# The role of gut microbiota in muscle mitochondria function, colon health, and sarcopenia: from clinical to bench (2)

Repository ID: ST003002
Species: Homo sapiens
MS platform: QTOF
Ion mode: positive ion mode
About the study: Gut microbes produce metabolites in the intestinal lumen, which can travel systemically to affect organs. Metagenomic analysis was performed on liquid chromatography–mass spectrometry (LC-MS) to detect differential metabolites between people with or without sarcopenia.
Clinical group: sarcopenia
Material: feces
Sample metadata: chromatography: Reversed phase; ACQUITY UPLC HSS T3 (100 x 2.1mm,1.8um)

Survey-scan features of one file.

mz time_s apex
459.3 564 2.6e2
229.1 565 3.2e2
317.2 567 3.7e2
410.3 567 3.8e2
482.4 567 2.9e2
80.9 568 4.5e2
425.3 570 3.4e2
415.3 571 4.1e2
333.2 571 3.3e2
457.4 571 1.5e3
279.2 571 7.7e2
444.4 571 3.2e2
493.3 572 9.8e2
461.4 572 3.3e2
441.3 572 3.0e2
108.0 573 7.6e2
301.1 574 1.2e3
105.0 574 9.2e2
149.0 574 9.8e2
452.3 575 2.8e2
207.2 575 2.7e2
482.4 575 2.6e2
395.3 577 3.4e2
455.3 578 5.8e2
485.3 578 2.9e2
205.1 579 7.9e2
459.3 581 4.1e2
281.2 581 3.0e2
433.3 581 6.4e2
517.3 581 3.4e2
441.3 582 3.0e2
863.6 583 7.7e2
979.6 584 1.0e3
402.2 584 3.7e2
534.4 585 5.1e2
341.3 585 3.9e2
546.4 585 8.4e2
524.4 585 7.3e2
643.3 586 1.0e3
515.3 586 7.9e2
641.3 586 5.8e2
560.4 586 3.7e2
429.3 586 1.3e3
609.3 586 8.2e2
341.1 586 5.3e2
303.2 586 5.2e2
343.2 586 4.8e2
301.2 586 4.5e2
613.3 587 1.6e3
611.3 587 1.2e3
180.1 587 1.1e3
464.2 587 4.9e2
305.2 587 4.2e2
303.2 588 6.0e2
428.4 588 5.0e2
279.2 588 4.7e2
319.2 588 4.3e2
87.0 588 1.5e3
295.2 588 3.1e2
475.3 589 3.3e2
570.5 589 3.0e2
570.9 589 2.5e2
349.3 589 4.5e2
405.3 590 6.0e2
345.2 591 7.8e2
105.0 591 4.4e2
229.1 591 3.1e2
283.3 591 1.1e3
394.3 591 5.3e2
459.3 591 3.6e2
485.3 591 3.2e2
159.0 591 3.1e2
81.0 591 2.9e2
297.2 592 6.1e2
433.3 592 3.3e2
441.3 592 2.9e2
205.1 592 8.0e2
517.3 594 3.3e2
417.3 594 1.4e3
464.2 594 5.4e2
643.3 594 3.2e2
501.4 595 1.1e3
303.2 595 1.1e3
325.1 595 5.0e2
397.3 595 1.5e3
587.3 595 1.3e3
609.3 595 9.6e2
610.3 595 6.4e2
343.2 595 4.6e2
324.3 596 8.5e2
615.3 596 1.7e3
507.3 596 4.8e2
180.1 597 1.0e3
301.2 597 4.9e2
305.2 597 4.4e2
625.3 597 3.0e2
286.1 597 9.1e2
485.3 597 6.1e2
285.1 598 1.1e3
688.5 598 5.7e2
305.2 598 5.3e2
319.2 599 4.6e2
570.5 599 2.8e2
524.4 599 6.0e2
675.4 599 5.6e2
427.2 600 9.2e2
390.3 600 4.1e2
427.4 601 2.4e2
105.0 601 6.1e2
310.3 601 4.9e2
461.4 601 4.1e2
645.5 601 3.2e2
445.4 602 5.8e2
605.4 602 3.6e2
644.5 603 8.7e2
229.1 603 3.2e2
570.9 603 2.9e2
600.5 603 1.2e3
455.3 603 9.8e2
441.3 603 8.2e2
108.0 603 6.7e2
419.3 603 5.8e2
301.2 605 3.6e2
159.0 605 3.5e2
343.2 605 1.1e3
299.3 605 1.1e3
281.2 605 8.9e2
613.3 606 1.3e3
561.4 606 5.8e2
611.3 606 8.1e2
557.4 606 5.0e2
81.0 606 3.4e2
466.2 607 1.7e3
286.1 607 4.4e2
702.5 607 6.5e2
517.4 608 6.4e2
358.3 608 4.9e2
663.4 608 3.8e2
588.3 608 2.9e2
658.5 608 1.2e3
688.5 609 3.6e2
614.4 609 8.6e2
473.3 610 1.0e3
239.1 610 3.5e2
195.1 610 3.4e2
89.1 610 3.2e2
297.2 610 3.1e2
429.3 610 1.4e3
283.3 610 5.6e2
380.3 611 8.3e2
445.4 611 5.5e2
570.4 611 3.5e2
438.4 611 2.7e2
469.4 611 6.1e2
485.3 611 4.1e2
408.4 611 3.7e2
385.3 612 8.0e2
441.4 612 6.5e2
151.1 612 3.4e2
99.0 612 2.8e2
425.3 612 4.3e2
341.3 612 4.0e2
470.3 612 3.3e2
620.3 613 3.7e2
336.3 613 3.4e2
415.3 613 2.8e2
443.4 613 1.4e3
420.3 613 9.7e2
461.4 613 9.6e2
618.4 613 7.5e2
466.3 613 4.4e2
180.1 614 3.2e2
613.3 615 1.1e3
401.3 615 4.2e2
623.3 615 3.1e2
570.5 615 3.0e2
303.2 615 9.1e2
611.3 615 8.9e2
286.1 615 4.1e2
355.3 616 5.6e2
767.5 616 3.6e2
574.3 616 4.6e2
587.3 617 3.4e2
464.2 618 3.1e2
457.4 618 1.4e3
445.4 620 5.5e2
469.3 620 3.3e2
448.4 620 3.1e2
279.2 620 2.7e2
436.3 621 1.3e3
431.4 621 4.2e2
570.9 621 2.4e2
417.3 621 3.6e2
336.3 621 3.5e2
620.3 623 5.1e2
300.3 623 7.9e2
599.4 623 5.7e2
426.3 623 5.5e2
587.3 624 8.7e2
433.3 624 7.1e2
